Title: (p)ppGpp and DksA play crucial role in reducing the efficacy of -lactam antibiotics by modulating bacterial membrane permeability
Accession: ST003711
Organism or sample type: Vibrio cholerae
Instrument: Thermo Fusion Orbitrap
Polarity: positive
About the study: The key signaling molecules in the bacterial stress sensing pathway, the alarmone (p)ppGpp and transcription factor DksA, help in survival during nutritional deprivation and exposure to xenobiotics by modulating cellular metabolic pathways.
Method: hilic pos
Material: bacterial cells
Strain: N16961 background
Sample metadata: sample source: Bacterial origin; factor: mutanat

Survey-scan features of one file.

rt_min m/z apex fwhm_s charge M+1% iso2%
17.57 155.1067 8.8e3 151 - - -
17.57 310.2013 5.3e3 46 - - -
17.60 195.1228 1.3e4 19 - - -
17.60 199.1329 5.9e3 92 - - -
17.63 160.0455 7.4e3 142 - - -
17.63 484.6528 5.3e3 73 - - -
17.66 465.1425 6.8e4 252 - - -
17.68 199.1693 6.8e4 220 - - -
17.68 79.0214 4.2e4 179 - - -
17.68 259.2129 5.5e3 101 - - -
17.71 234.1336 9.6e3 83 - - -
17.71 111.0805 8.7e3 217 - - -
17.71 129.0911 6.7e3 67 - - -
17.71 408.6262 5.4e3 73 - - -
17.71 292.7926 5.3e3 44 - - -
17.71 176.0923 5.3e3 46 - - -
17.74 111.1169 2.0e4 277 - - -
17.77 139.0503 1.1e4 726 - - -
17.77 298.2207 5.7e3 53 - - -
17.80 297.2400 6.9e3 25 - - -
17.80 141.0659 5.7e3 78 - - -
17.83 124.0394 5.3e4 680 - - -
17.83 73.0649 8.9e3 231 - - -
17.83 171.1016 5.8e3 108 - - -
17.83 366.7307 5.4e3 98 - - -
17.86 75.0918 5.9e3 112 - - -
17.92 288.2250 1.5e4 282 - - -
17.92 195.1228 1.0e4 27 - - -
17.95 195.0877 5.6e3 155 - - -
17.98 152.1282 1.3e4 273 - - -
17.98 127.0754 7.6e3 156 - - -
17.98 484.0762 6.0e3 114 - - -
18.01 137.1326 3.4e4 293 - - -
18.01 305.2516 2.0e4 252 - - -
18.01 213.1849 8.3e3 341 - - -
18.01 253.1799 5.4e3 346 - - -
18.07 217.1071 2.0e4 465 - - -
18.07 125.0962 8.8e3 192 - - -
18.07 235.1904 6.7e3 107 - - -
18.10 345.0871 7.1e3 158 - - -
18.13 446.1194 3.1e4 273 - - -
18.13 466.1487 6.9e3 100 - - -
18.13 266.8392 5.7e3 30 - - -
18.16 221.1536 9.6e3 59 - - -
18.19 227.2006 7.8e3 128 - - -
18.19 186.0431 5.3e3 52 - - -
18.22 448.1166 7.3e3 20 - - -
18.22 402.6681 5.8e3 112 - - -
18.28 171.1380 1.7e4 234 - - -
18.28 81.0700 1.1e4 277 - - -
18.28 276.2533 7.7e3 32 - - -
18.28 283.2632 6.5e3 117 - - -
18.31 447.1166 2.7e4 236 - - -
18.31 466.1397 2.3e4 245 - - -
18.31 177.0071 1.5e4 243 - - -
18.31 185.1536 9.4e3 167 - - -
18.31 217.2162 9.0e3 185 - - -
18.31 283.2247 6.7e3 139 - - -
18.31 334.7903 5.9e3 158 - - -
18.31 129.0911 5.4e3 18 - - -
18.34 197.1536 8.2e3 153 - - -
18.37 133.0860 1.2e4 224 - - -
18.37 116.9860 6.5e3 174 - - -
18.37 98.0714 5.7e3 55 - - -
18.37 286.8027 5.3e3 46 - - -
18.40 112.0758 7.4e3 651 - - -
18.43 143.1067 1.3e4 197 - - -
18.43 141.0911 7.8e3 14 - - -
18.43 83.0857 6.7e3 100 - - -
18.46 153.1274 2.3e4 252 - - -
18.46 200.1726 1.1e4 261 - - -
18.46 215.1642 8.9e3 240 - - -
18.46 209.1536 8.8e3 192 - - -
18.49 234.2428 1.5e4 156 - - -
18.49 116.0166 1.3e4 398 - - -
18.49 195.1228 1.0e4 18 - - -
18.49 183.1016 8.4e3 89 - - -
18.49 467.1407 5.8e3 154 - - -
18.52 158.9965 1.2e4 231 - - -
18.52 169.1223 9.5e3 96 - - -
18.52 109.1013 6.1e3 289 - - -
18.52 315.2532 5.6e3 37 - - -
18.52 144.0656 5.4e3 293 - - -
18.55 392.2878 5.3e3 91 - - -
18.58 136.0216 3.3e4 470 - - -
18.58 211.1693 6.1e3 78 - - -
18.61 196.9524 1.5e4 483 - - -
18.61 219.0176 1.4e4 92 - - -
18.61 255.2319 1.4e4 197 - - -
18.61 236.1129 6.0e3 206 - - -
18.64 429.0889 8.2e3 21 - - -
18.64 167.1067 7.7e3 232 - - -
18.64 276.2533 7.2e3 16 - - -
18.64 485.0734 6.8e3 98 - - -
18.64 183.1380 6.1e3 60 - - -
18.64 256.1908 5.8e3 128 - - -
18.64 213.1485 5.3e3 9 - - -
18.66 176.0231 1.2e4 323 - - -
18.66 217.1799 5.5e3 69 - - -
18.69 200.1281 7.4e3 50 - - -
18.69 157.0860 6.3e3 172 - - -
18.69 123.1169 5.5e3 151 - - -
18.69 274.8266 5.5e3 240 - - -
18.72 195.1228 1.2e4 20 - - -
18.72 125.1074 5.7e3 89 - - -
18.78 127.0754 5.9e3 67 - - -
18.81 287.2217 7.6e4 358 - - -
18.81 123.0554 4.0e4 469 - - -
18.81 253.2163 5.8e3 133 - - -
18.87 104.0707 1.1e4 360 - - -
18.87 203.0811 8.6e3 57 - - -
18.87 113.0710 6.6e3 213 - - -
18.90 204.2264 6.1e3 80 - - -
18.93 138.9195 7.1e3 144 - - -
18.93 331.2844 6.7e3 174 - - -
18.96 173.1172 7.2e3 126 - - -
18.96 141.0659 5.5e3 48 - - -
18.99 134.0812 7.6e3 206 - - -
18.99 298.2208 6.2e3 39 - - -
18.99 144.1020 5.6e3 50 - - -
18.99 280.2758 5.3e3 23 - - -
19.02 151.0965 1.6e4 132 - - -
19.02 185.1172 6.0e3 183 - - -
19.05 203.0855 1.3e4 35 - - -
19.05 376.7880 5.8e3 43 - - -
19.05 225.1850 5.3e3 25 - - -
19.11 86.0602 7.7e3 385 - - -
19.11 174.1125 6.5e3 91 - - -
19.11 248.2302 5.7e3 18 - - -
19.14 277.2653 2.3e4 291 - - -
19.14 270.8287 7.7e3 62 - - -
19.14 297.2402 6.2e3 25 - - -
19.14 306.2640 5.9e3 165 - - -
19.14 230.1751 5.3e3 25 - - -
19.17 195.1229 1.2e4 18 - - -
19.26 297.2173 2.4e4 699 - - -
19.26 684.2032 6.0e3 133 - - -
19.29 195.1226 1.3e4 9 - - -
19.29 222.1125 6.9e3 73 - - -
19.32 194.1176 4.4e4 765 - - -
19.32 324.7114 5.8e3 25 - - -
19.34 166.0863 1.7e4 85 - - -
19.34 145.1336 5.5e3 21 - - -
19.37 272.2221 8.5e3 20 - - -
19.37 188.1281 5.3e3 153 - - -
19.40 375.0795 1.2e4 9 - - -
19.40 318.8428 9.5e3 51 - - -
19.40 416.2678 7.8e3 7 - - -
19.40 337.2140 6.8e3 9 - - -
19.40 394.3470 5.5e3 121 - - -
19.43 299.2581 1.9e4 12 - - -
19.43 295.2268 7.4e3 7 - - -
19.43 504.3205 6.1e3 9 - - -
19.43 97.1013 5.6e3 30 - - -
19.46 389.0951 4.4e4 9 - - -
19.46 373.1212 1.2e4 9 - - -
19.46 463.0277 1.2e4 7 - - -
19.46 344.2264 7.3e3 11 - - -
19.49 403.1107 3.5e4 7 - - -
19.49 131.0816 1.7e4 752 - - -
19.49 226.1802 1.3e4 30 - - -
19.49 477.0433 9.6e3 7 - - -
19.52 177.0547 6.7e3 76 - - -
19.55 332.1623 3.9e4 12 - - -
19.55 332.2796 7.0e3 7 - - -
19.58 658.5101 8.4e4 9 1 36 -
19.58 556.4420 8.0e4 9 1 36 -
19.58 484.2542 7.2e4 9 1 27 -
19.58 600.4683 6.8e4 9 1 33 -
19.58 702.5363 6.0e4 9 1 41 -
19.58 644.4944 5.4e4 9 1 34 -
19.58 688.5207 3.5e4 9 1 46 -
19.58 746.5626 3.2e4 9 - - -
19.58 678.4789 2.8e4 7 - - -
19.58 329.0052 2.6e4 12 - - -
19.58 484.3845 2.5e4 7 - - -
19.58 818.3594 2.4e4 7 - - -
19.58 440.3584 2.4e4 9 - - -
19.58 327.0082 2.3e4 14 - - -
19.58 238.1802 2.3e4 11 - - -
19.58 528.4109 2.3e4 7 - - -
19.58 616.4631 2.3e4 7 - - -
19.58 732.5467 2.2e4 7 - - -
19.58 572.4370 2.2e4 9 - - -
19.58 228.1958 1.8e4 9 - - -
19.58 790.5888 1.7e4 9 - - -
19.58 396.3321 1.7e4 7 - - -
19.58 194.1539 1.5e4 18 - - -
19.58 660.4895 1.5e4 7 - - -
19.58 267.1719 1.5e4 7 - - -
19.58 403.2327 1.4e4 9 - - -
19.58 708.4894 1.2e4 11 - - -
19.58 505.1835 1.1e4 7 - - -
19.58 533.3443 1.0e4 14 - - -
19.58 752.5157 1.0e4 7 - - -
19.58 621.3976 9.5e3 11 - - -
19.58 679.4397 9.5e3 7 - - -
19.58 314.2691 9.2e3 14 - - -
19.58 498.4002 8.6e3 7 - - -
19.58 331.0024 7.3e3 20 - - -
